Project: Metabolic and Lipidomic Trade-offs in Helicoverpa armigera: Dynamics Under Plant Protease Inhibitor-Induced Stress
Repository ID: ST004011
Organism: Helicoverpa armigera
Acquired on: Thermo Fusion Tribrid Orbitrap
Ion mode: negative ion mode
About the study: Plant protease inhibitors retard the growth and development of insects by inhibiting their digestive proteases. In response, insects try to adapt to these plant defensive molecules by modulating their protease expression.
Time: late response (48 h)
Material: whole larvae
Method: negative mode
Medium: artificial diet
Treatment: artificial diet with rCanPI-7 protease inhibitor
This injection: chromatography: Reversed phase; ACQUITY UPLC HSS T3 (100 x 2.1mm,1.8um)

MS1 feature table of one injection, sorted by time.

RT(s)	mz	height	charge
4	618.7642	7.0e4	-
4	328.8268	3.8e4	-
4	482.7890	2.6e4	-
4	229.8743	2.5e4	-
4	408.8233	2.5e4	-
4	275.8798	2.2e4	-
4	239.9031	1.8e4	-
4	285.9087	1.6e4	-
6	258.9160	9.7e4	-
7	316.8745	3.6e4	-
7	456.8615	3.2e4	-
7	392.8955	2.3e4	-
8	386.8587	2.4e4	-
8	610.8093	1.9e4	-
11	588.8249	2.1e4	-
11	660.8241	1.8e4	-
15	734.8287	2.7e4	-
15	728.8116	1.3e4	-
19	385.9388	1.4e4	-
20	306.9191	4.1e4	-
21	238.9317	2.4e4	-
22	390.9013	2.6e4	-
22	444.8910	2.0e4	-
23	453.9264	1.6e4	-
23	469.9130	1.6e4	-
23	672.8594	1.5e4	-
23	500.8529	9.5e3	-
24	458.8890	2.2e4	-
24	786.8435	1.5e4	-
24	521.9138	1.4e4	-
24	605.8882	9.8e3	-
24	368.8896	1.8e4	-
24	526.8764	1.7e4	-
24	498.9160	1.7e4	-
24	568.8405	1.1e4	-
24	432.8653	1.0e4	-
24	854.8304	9.5e3	-
25	322.9138	2.9e4	-
25	572.8520	2.2e4	-
25	322.9045	1.6e4	1
25	486.8182	1.1e4	-
25	712.8386	9.8e3	-
25	440.8899	9.7e3	-
26	374.9066	4.4e4	-
26	468.8968	2.9e4	-
26	512.8783	1.8e4	-
26	714.8445	1.8e4	-
26	566.9035	1.7e4	-
26	376.9036	1.4e4	-
26	782.8318	1.4e4	-
26	640.8398	1.4e4	-
26	600.8538	1.4e4	-
26	526.8554	1.2e4	-
27	446.9060	8.1e4	1
27	724.8730	3.1e4	-
27	536.8844	3.1e4	-
27	401.9255	1.7e4	-
27	580.8658	1.5e4	-
27	648.8535	1.0e4	-
28	656.8855	5.6e4	-
28	362.9410	4.1e4	-
28	650.8685	3.9e4	-
28	242.9436	2.8e4	-
28	400.9093	1.8e4	-
28	350.8431	1.6e4	-
28	458.8794	1.4e4	1
28	418.8306	1.3e4	-
29	378.9185	8.6e4	-
29	582.8810	6.4e4	-
29	442.8940	5.1e4	1
29	310.9310	4.5e4	-
29	646.8570	3.1e4	-
29	718.8560	3.0e4	-
29	604.8720	2.4e4	-
29	430.9283	2.0e4	-
29	792.8604	1.7e4	-
29	390.8920	1.4e4	1
29	508.8772	1.3e4	-
29	860.8478	1.0e4	-
29	554.8056	9.9e3	-
30	514.8934	8.3e4	1
30	510.8815	5.3e4	-
30	578.8692	4.4e4	1
30	504.8647	1.9e4	-
30	436.8773	1.8e4	-
30	308.9162	1.7e4	-
30	537.9005	1.6e4	-
30	589.9015	1.4e4	-
30	300.9022	9.4e3	-
32	337.0780	8.3e4	-
32	1103.5035	3.9e4	1
34	277.0568	7.2e4	-
34	539.1398	7.0e4	-
34	348.0949	6.9e4	-
34	290.0888	6.3e4	-
34	286.0706	5.9e4	-
34	509.2379	5.6e4	-
34	274.0398	5.6e4	-
34	276.0732	5.2e4	-
34	555.1522	5.1e4	-
34	608.2705	3.8e4	-
34	705.3238	3.4e4	-
34	727.3294	2.5e4	-
34	721.3181	2.3e4	-
34	455.1026	2.1e4	-
34	291.0729	1.9e4	-
35	341.1475	9.8e4	-
35	302.0891	9.3e4	-
35	234.0625	8.8e4	-
35	512.2706	8.6e4	1
35	608.3072	8.0e4	-
35	305.0886	6.3e4	-
35	381.1788	6.3e4	-
35	318.0833	5.7e4	-
35	299.0641	5.5e4	-
35	257.0786	5.4e4	-
35	454.1957	5.3e4	-
35	355.1639	5.2e4	-
35	393.0602	5.1e4	-
35	565.2647	4.6e4	-
35	306.0835	4.2e4	-
35	288.0845	4.2e4	-
35	340.0895	4.1e4	-
35	491.2165	4.0e4	-
35	411.1897	4.0e4	-
35	284.1372	4.0e4	-
35	535.2541	3.9e4	-
35	310.0787	3.5e4	-
35	233.0785	3.4e4	-
35	328.1525	3.4e4	-
35	567.2802	3.3e4	-
35	484.2418	3.1e4	-
35	513.2329	2.8e4	-
35	714.3497	2.8e4	-
35	264.1096	2.7e4	-
35	412.1850	2.6e4	-
35	347.1476	2.5e4	-
35	258.1468	2.4e4	-
35	551.2492	2.3e4	-
35	326.1253	2.1e4	-
35	395.1578	2.0e4	-
35	530.2809	1.9e4	-
35	580.2755	1.7e4	-
37	277.1202	1.0e5	-
37	506.1896	9.1e4	-
37	397.2105	9.0e4	-
37	433.0321	8.6e4	-
37	551.2856	8.3e4	-
37	347.0722	7.9e4	-
37	475.1474	7.6e4	1
37	501.1957	7.4e4	-
37	284.1260	7.3e4	-
37	299.0780	6.6e4	-
37	362.0710	6.6e4	-
37	460.1477	6.5e4	-
37	447.1159	6.4e4	-
37	308.0995	6.2e4	-
37	365.1360	6.1e4	-
37	491.1423	5.8e4	-
37	299.0991	5.6e4	-
37	402.1657	5.4e4	-
37	282.0852	5.1e4	-
37	292.1411	5.0e4	-
37	329.1728	4.9e4	-
37	469.1190	4.6e4	-
37	440.1534	4.5e4	-
37	284.1624	4.3e4	-
37	389.1323	4.3e4	-
37	487.1796	3.9e4	-
37	270.1468	3.9e4	-
37	313.1142	3.8e4	-
37	296.1004	2.9e4	-
37	341.1840	2.9e4	-
37	259.1307	2.9e4	-
37	377.1363	2.9e4	-
37	300.1574	2.9e4	-
37	253.0936	2.8e4	-
37	238.0938	2.8e4	-
37	314.1732	2.6e4	-
37	297.1200	2.4e4	-
37	275.0780	2.4e4	-
37	335.1464	2.3e4	-
37	342.1677	2.2e4	-
37	264.0733	2.2e4	-
37	356.1847	2.1e4	-
37	256.1311	2.1e4	-
37	361.1611	2.0e4	-
37	264.1461	1.9e4	-
39	347.9907	1.0e5	-
39	364.0918	9.5e4	-
39	386.0634	9.4e4	-
39	471.0774	9.3e4	-
39	478.1407	8.5e4	-
39	310.1155	8.2e4	-
39	262.0941	7.0e4	-
39	278.0889	6.8e4	-
39	370.8161	6.5e4	-
39	345.0838	6.1e4	-
39	288.0612	5.8e4	-
39	578.1307	5.7e4	-
